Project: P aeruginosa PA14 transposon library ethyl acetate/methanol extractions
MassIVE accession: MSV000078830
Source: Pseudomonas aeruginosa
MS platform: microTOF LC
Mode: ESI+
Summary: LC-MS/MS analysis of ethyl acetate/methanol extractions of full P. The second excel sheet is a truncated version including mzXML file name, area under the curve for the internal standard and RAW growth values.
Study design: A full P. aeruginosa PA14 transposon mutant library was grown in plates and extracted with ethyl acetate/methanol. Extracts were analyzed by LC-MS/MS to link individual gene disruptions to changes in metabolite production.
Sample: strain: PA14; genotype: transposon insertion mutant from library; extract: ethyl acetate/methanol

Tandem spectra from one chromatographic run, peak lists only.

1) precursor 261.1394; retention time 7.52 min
m/z | 146.061 | 147.067 | 148.084 | 158.060 | 159.071 | 175.069 | 189.077 | 202.091
Relative | 20 | 16 | 23 | 38 | 91 | 100 | 13 | 15

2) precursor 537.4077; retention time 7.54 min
m/z | 282.288 | 284.284 | 369.219 | 394.255 | 467.137 | 496.376 | 534.505
Relative | 52 | 60 | 43 | 64 | 50 | 64 | 100

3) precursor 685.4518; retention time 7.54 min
m/z | 87.099 | 93.039 | 111.111 | 158.975 | 226.953 | 252.994 | 272.205 | 286.081 | 399.373 | 467.206 | 496.263 | 534.741 | 619.524 | 683.524 | 683.641
Relative | 51 | 54 | 76 | 56 | 56 | 49 | 61 | 56 | 100 | 46 | 56 | 46 | 63 | 41 | 46

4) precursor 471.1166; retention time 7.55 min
m/z | 116.058 | 157.099 | 158.975 | 172.119 | 173.125 | 174.116 | 188.079 | 205.087 | 218.072 | 230.201 | 266.056 | 268.025 | 288.036 | 321.876 | 368.355 | 469.354
Relative | 20 | 12 | 8 | 100 | 14 | 9 | 7 | 7 | 7 | 7 | 10 | 7 | 8 | 6 | 11 | 7

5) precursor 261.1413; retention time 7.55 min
m/z | 117.055 | 146.059 | 147.062 | 158.060 | 159.095 | 160.069 | 172.078 | 175.067 | 176.064 | 186.091 | 188.061 | 189.077 | 200.111 | 259.155
Relative | 8 | 8 | 13 | 9 | 12 | 11 | 8 | 100 | 10 | 20 | 7 | 9 | 6 | 6

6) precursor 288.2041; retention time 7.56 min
m/z | 95.054 | 132.044 | 146.051 | 162.068 | 163.059 | 172.072 | 175.067 | 176.081 | 186.057 | 187.092 | 188.076 | 201.077 | 218.119 | 261.129 | 270.158 | 286.185
Relative | 6 | 6 | 7 | 6 | 7 | 6 | 88 | 12 | 44 | 7 | 14 | 6 | 7 | 5 | 6 | 100

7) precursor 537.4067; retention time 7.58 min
m/z | 199.975 | 200.959 | 520.507 | 534.754 | 535.359 | 535.462
Relative | 78 | 70 | 100 | 89 | 74 | 82

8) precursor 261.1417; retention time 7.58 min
m/z | 105.028 | 130.066 | 135.005 | 147.072 | 159.071 | 162.058 | 163.059 | 172.077 | 175.069 | 176.062 | 186.096 | 188.070 | 189.076 | 200.111 | 251.141 | 258.150
Relative | 34 | 23 | 33 | 28 | 98 | 46 | 30 | 21 | 100 | 29 | 30 | 65 | 22 | 28 | 23 | 31

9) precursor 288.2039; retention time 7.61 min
m/z | 104.051 | 116.057 | 132.044 | 142.065 | 159.071 | 160.080 | 172.073 | 175.064 | 183.077 | 184.070 | 186.058 | 187.066 | 188.070 | 198.096 | 201.086 | 218.119 | 256.167 | 266.159 | 270.178 | 274.154 | 286.186
Relative | 6 | 13 | 12 | 9 | 45 | 18 | 11 | 48 | 11 | 7 | 36 | 23 | 18 | 8 | 8 | 13 | 8 | 7 | 13 | 6 | 100

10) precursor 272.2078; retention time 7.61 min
m/z | 153.074 | 159.069 | 160.073 | 168.079 | 172.082 | 173.074 | 175.068 | 183.068 | 184.075 | 185.081 | 187.057 | 201.104 | 224.014 | 270.192
Relative | 10 | 54 | 21 | 13 | 16 | 13 | 49 | 13 | 69 | 48 | 12 | 12 | 9 | 100

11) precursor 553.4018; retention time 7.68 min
m/z | 263.207 | 312.172 | 313.182 | 314.187 | 315.177 | 550.637
Relative | 7 | 4 | 100 | 21 | 7 | 8

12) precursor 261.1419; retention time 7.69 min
m/z | 119.077 | 133.050 | 144.074 | 146.067 | 147.074 | 148.077 | 159.075 | 162.059 | 175.065 | 177.072 | 186.110 | 188.079 | 242.162 | 249.126 | 261.140
Relative | 6 | 6 | 8 | 29 | 14 | 9 | 32 | 10 | 100 | 11 | 11 | 10 | 12 | 6 | 33

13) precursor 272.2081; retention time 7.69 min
m/z | 159.067 | 160.078 | 168.079 | 172.073 | 173.091 | 174.091 | 175.064 | 179.063 | 183.915 | 184.081 | 185.084 | 186.092 | 198.092 | 200.111 | 223.872 | 270.187
Relative | 99 | 28 | 18 | 33 | 16 | 19 | 42 | 17 | 18 | 45 | 70 | 18 | 26 | 22 | 20 | 100

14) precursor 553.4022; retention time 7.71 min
m/z | 149.141 | 197.980 | 243.951 | 263.201 | 285.166 | 312.196 | 313.184 | 314.180 | 315.204 | 324.960 | 412.227 | 510.418 | 550.622 | 551.618
Relative | 7 | 5 | 5 | 5 | 5 | 5 | 100 | 21 | 4 | 5 | 5 | 6 | 26 | 7

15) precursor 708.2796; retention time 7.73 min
m/z | 299.031 | 301.029 | 317.039 | 333.065 | 361.057 | 383.088 | 401.080 | 433.120 | 612.173 | 651.208 | 652.212 | 653.203 | 667.241 | 668.245 | 668.754 | 669.240 | 670.233 | 671.227
Relative | 5 | 4 | 5 | 8 | 4 | 7 | 4 | 11 | 4 | 17 | 8 | 6 | 100 | 38 | 5 | 44 | 13 | 5

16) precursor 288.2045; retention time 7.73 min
m/z | 144.047 | 146.051 | 147.070 | 159.075 | 160.067 | 162.056 | 172.080 | 174.059 | 175.061 | 176.068 | 183.060 | 186.057 | 187.058 | 188.076 | 189.082 | 198.097 | 199.967 | 200.075 | 201.083 | 202.091 | 203.110 | 226.128 | 240.133 | 286.183
Relative | 13 | 11 | 22 | 13 | 8 | 28 | 39 | 22 | 72 | 11 | 8 | 100 | 17 | 17 | 15 | 28 | 8 | 11 | 11 | 12 | 10 | 13 | 16 | 78

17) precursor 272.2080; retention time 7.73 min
m/z | 130.072 | 158.060 | 158.196 | 159.072 | 160.083 | 168.088 | 172.081 | 173.116 | 174.082 | 175.068 | 184.080 | 185.085 | 186.095 | 188.088 | 189.068 | 198.106 | 201.105 | 232.140 | 241.132 | 263.908 | 270.189 | 272.206
Relative | 6 | 14 | 9 | 53 | 6 | 6 | 15 | 9 | 7 | 15 | 36 | 28 | 13 | 6 | 6 | 8 | 7 | 5 | 8 | 7 | 79 | 100

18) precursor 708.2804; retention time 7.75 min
m/z | 226.956 | 293.002 | 299.028 | 317.041 | 333.055 | 383.087 | 415.113 | 417.124 | 433.125 | 434.125 | 463.057 | 597.127 | 651.207 | 652.222 | 653.202 | 667.243 | 668.244 | 669.238 | 670.242 | 671.222 | 687.254
Relative | 5 | 4 | 9 | 6 | 7 | 16 | 5 | 8 | 9 | 5 | 6 | 5 | 14 | 6 | 11 | 100 | 35 | 38 | 11 | 5 | 5

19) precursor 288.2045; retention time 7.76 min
m/z | 116.050 | 146.067 | 147.072 | 148.077 | 159.073 | 175.066 | 176.078 | 186.060 | 188.073 | 188.175 | 200.075 | 201.077 | 214.100 | 245.123 | 270.101 | 284.757 | 286.184 | 288.203
Relative | 6 | 8 | 13 | 5 | 8 | 45 | 4 | 25 | 13 | 8 | 12 | 6 | 6 | 6 | 4 | 6 | 47 | 100

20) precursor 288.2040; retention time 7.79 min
m/z | 102.090 | 118.071 | 118.140 | 144.086 | 147.062 | 159.070 | 163.067 | 171.092 | 174.055 | 175.067 | 176.073 | 184.079 | 186.056 | 187.062 | 188.075 | 189.080 | 198.087 | 200.138 | 202.087 | 212.108 | 247.107 | 270.200 | 286.185 | 288.200
Relative | 5 | 4 | 7 | 6 | 5 | 5 | 5 | 5 | 6 | 21 | 8 | 5 | 27 | 3 | 5 | 10 | 8 | 5 | 6 | 4 | 5 | 6 | 31 | 100

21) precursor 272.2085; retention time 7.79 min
m/z | 158.068 | 159.072 | 160.092 | 168.079 | 170.060 | 172.077 | 173.087 | 175.067 | 183.065 | 184.081 | 185.090 | 186.059 | 207.060 | 270.186
Relative | 10 | 100 | 13 | 19 | 13 | 46 | 13 | 10 | 8 | 33 | 25 | 8 | 7 | 80

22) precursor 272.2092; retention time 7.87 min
m/z | 159.070 | 160.084 | 168.089 | 172.073 | 173.080 | 175.065 | 183.066 | 184.078 | 185.084 | 186.089 | 198.085 | 200.109 | 207.048 | 229.174 | 270.187 | 270.318
Relative | 100 | 9 | 23 | 75 | 10 | 14 | 14 | 48 | 55 | 15 | 8 | 10 | 14 | 14 | 71 | 12

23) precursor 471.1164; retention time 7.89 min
m/z | 116.052 | 117.039 | 128.145 | 129.984 | 147.114 | 169.966 | 172.113 | 173.118 | 174.121 | 198.973 | 200.956 | 210.076 | 251.138 | 286.023 | 287.179 | 288.027 | 289.158 | 311.289 | 347.249 | 368.336 | 468.425 | 469.355
Relative | 18 | 6 | 9 | 10 | 6 | 5 | 100 | 13 | 9 | 5 | 6 | 8 | 6 | 5 | 14 | 5 | 5 | 5 | 8 | 7 | 7 | 12

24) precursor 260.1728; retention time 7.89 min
m/z | 118.069 | 130.064 | 144.068 | 146.064 | 147.075 | 159.068 | 162.049 | 172.078 | 175.059 | 176.070 | 188.066 | 248.136 | 258.176
Relative | 12 | 19 | 12 | 20 | 12 | 31 | 12 | 21 | 100 | 16 | 44 | 11 | 13

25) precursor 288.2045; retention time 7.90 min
m/z | 116.055 | 130.073 | 145.079 | 146.141 | 158.097 | 159.068 | 160.067 | 162.049 | 175.062 | 176.075 | 186.053 | 187.067 | 188.064 | 198.084 | 200.069 | 270.187 | 271.192 | 286.182
Relative | 10 | 12 | 10 | 18 | 13 | 16 | 18 | 14 | 55 | 10 | 80 | 10 | 22 | 8 | 29 | 19 | 9 | 100

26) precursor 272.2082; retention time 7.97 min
m/z | 159.065 | 172.067 | 175.061 | 184.073 | 185.081 | 186.090 | 187.089 | 187.822 | 198.092 | 226.124 | 258.135 | 270.188
Relative | 100 | 21 | 17 | 53 | 66 | 16 | 13 | 19 | 33 | 13 | 12 | 36

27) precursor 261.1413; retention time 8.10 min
m/z | 118.079 | 119.072 | 146.063 | 147.070 | 175.066 | 176.073 | 184.091 | 187.060 | 188.077 | 189.089
Relative | 15 | 21 | 35 | 71 | 100 | 46 | 16 | 18 | 25 | 18

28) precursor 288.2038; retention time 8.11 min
m/z | 116.052 | 118.066 | 146.062 | 147.072 | 159.074 | 160.072 | 172.081 | 175.069 | 186.059 | 187.064 | 188.073 | 198.091 | 201.090 | 240.235 | 270.190 | 272.199 | 286.185 | 288.200
Relative | 5 | 6 | 4 | 8 | 17 | 6 | 7 | 26 | 14 | 4 | 13 | 7 | 6 | 6 | 8 | 8 | 56 | 100

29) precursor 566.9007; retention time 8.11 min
m/z | 90.978 | 158.965 | 193.134 | 226.959 | 227.950 | 244.972 | 268.175 | 301.237 | 525.463 | 563.464 | 564.398
Relative | 9 | 12 | 10 | 100 | 8 | 8 | 8 | 6 | 11 | 5 | 10

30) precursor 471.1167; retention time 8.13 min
m/z | 114.048 | 116.056 | 118.051 | 150.970 | 158.968 | 172.119 | 173.129 | 198.952 | 217.201 | 241.075 | 266.985 | 270.036 | 286.031 | 287.046 | 287.193 | 288.191 | 431.398 | 454.417 | 468.080 | 469.253 | 469.397 | 471.111
Relative | 8 | 20 | 8 | 8 | 5 | 100 | 13 | 8 | 7 | 8 | 5 | 5 | 8 | 5 | 19 | 5 | 6 | 8 | 5 | 5 | 5 | 13

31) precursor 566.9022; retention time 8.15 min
m/z | 90.982 | 122.096 | 158.968 | 172.122 | 226.958 | 245.160 | 287.208 | 302.221 | 362.935 | 371.179 | 425.381 | 436.870 | 473.794 | 523.421 | 527.498 | 528.442 | 529.454
Relative | 29 | 9 | 20 | 11 | 100 | 10 | 11 | 8 | 8 | 10 | 14 | 10 | 20 | 7 | 6 | 9 | 10

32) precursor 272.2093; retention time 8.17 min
m/z | 158.061 | 159.069 | 160.076 | 172.083 | 173.088 | 175.065 | 184.086 | 185.090 | 186.091 | 187.094 | 188.177 | 198.107 | 223.855 | 232.074 | 243.854 | 270.191 | 272.207
Relative | 4 | 22 | 5 | 8 | 5 | 6 | 18 | 6 | 13 | 6 | 4 | 4 | 4 | 5 | 5 | 48 | 100

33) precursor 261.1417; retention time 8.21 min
m/z | 104.057 | 131.057 | 147.069 | 159.067 | 172.086 | 175.068 | 176.072 | 186.092 | 188.071 | 189.081 | 214.127 | 245.176
Relative | 12 | 11 | 12 | 13 | 9 | 100 | 8 | 15 | 20 | 7 | 24 | 12

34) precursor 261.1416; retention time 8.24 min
m/z | 140.995 | 147.066 | 159.071 | 162.058 | 174.059 | 175.066 | 185.091 | 188.074 | 200.101 | 242.150 | 243.153
Relative | 11 | 15 | 11 | 19 | 10 | 100 | 12 | 20 | 13 | 18 | 10

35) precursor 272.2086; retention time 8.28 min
m/z | 154.070 | 159.071 | 162.060 | 168.079 | 170.060 | 172.079 | 173.083 | 175.068 | 184.079 | 185.080 | 191.054 | 214.137 | 270.189 | 272.207
Relative | 5 | 50 | 9 | 5 | 7 | 27 | 11 | 5 | 20 | 24 | 4 | 5 | 21 | 100

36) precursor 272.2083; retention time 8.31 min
m/z | 158.052 | 159.067 | 160.086 | 161.088 | 168.079 | 172.081 | 173.091 | 175.068 | 177.047 | 183.077 | 184.075 | 185.085 | 186.062 | 188.070 | 198.094 | 199.085 | 223.843 | 270.187
Relative | 11 | 70 | 13 | 28 | 17 | 16 | 13 | 10 | 16 | 11 | 54 | 38 | 15 | 15 | 15 | 17 | 12 | 100

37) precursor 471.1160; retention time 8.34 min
m/z | 116.056 | 128.147 | 141.079 | 172.118 | 173.121 | 174.110 | 180.045 | 210.089 | 268.025 | 286.043 | 287.182 | 288.048 | 288.178 | 463.439 | 468.406 | 469.400
Relative | 21 | 19 | 13 | 100 | 12 | 11 | 9 | 10 | 12 | 9 | 35 | 10 | 10 | 17 | 10 | 10

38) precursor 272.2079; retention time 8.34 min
m/z | 120.046 | 158.060 | 159.007 | 159.072 | 160.078 | 168.079 | 172.073 | 173.083 | 184.075 | 185.084 | 186.096 | 188.088 | 200.112 | 207.070 | 270.187 | 272.205
Relative | 9 | 7 | 7 | 18 | 6 | 7 | 28 | 9 | 19 | 14 | 21 | 12 | 9 | 6 | 69 | 100

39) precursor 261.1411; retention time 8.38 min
m/z | 134.067 | 146.067 | 147.065 | 148.069 | 172.070 | 175.066 | 176.069 | 184.088 | 188.076 | 189.078 | 200.094 | 245.108
Relative | 14 | 9 | 25 | 10 | 11 | 100 | 16 | 13 | 12 | 13 | 11 | 11

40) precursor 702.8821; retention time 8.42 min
m/z | 90.978 | 122.087 | 130.161 | 158.968 | 176.970 | 226.955 | 240.103 | 294.936 | 297.009 | 298.902 | 362.921 | 430.911 | 475.287 | 498.905 | 565.129 | 565.447
Relative | 15 | 6 | 6 | 18 | 6 | 100 | 5 | 7 | 4 | 6 | 20 | 6 | 5 | 7 | 6 | 5

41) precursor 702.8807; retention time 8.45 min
m/z | 90.978 | 158.967 | 226.954 | 227.958 | 362.925
Relative | 9 | 15 | 100 | 11 | 10

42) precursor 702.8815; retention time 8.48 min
m/z | 158.965 | 226.955 | 227.959 | 294.935 | 362.930 | 430.914
Relative | 33 | 100 | 11 | 10 | 23 | 12

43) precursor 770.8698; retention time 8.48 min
m/z | 90.982 | 158.969 | 159.973 | 172.078 | 226.954 | 309.172 | 310.181 | 362.931 | 377.204 | 430.916 | 431.921
Relative | 4 | 24 | 4 | 5 | 100 | 4 | 5 | 48 | 5 | 25 | 7
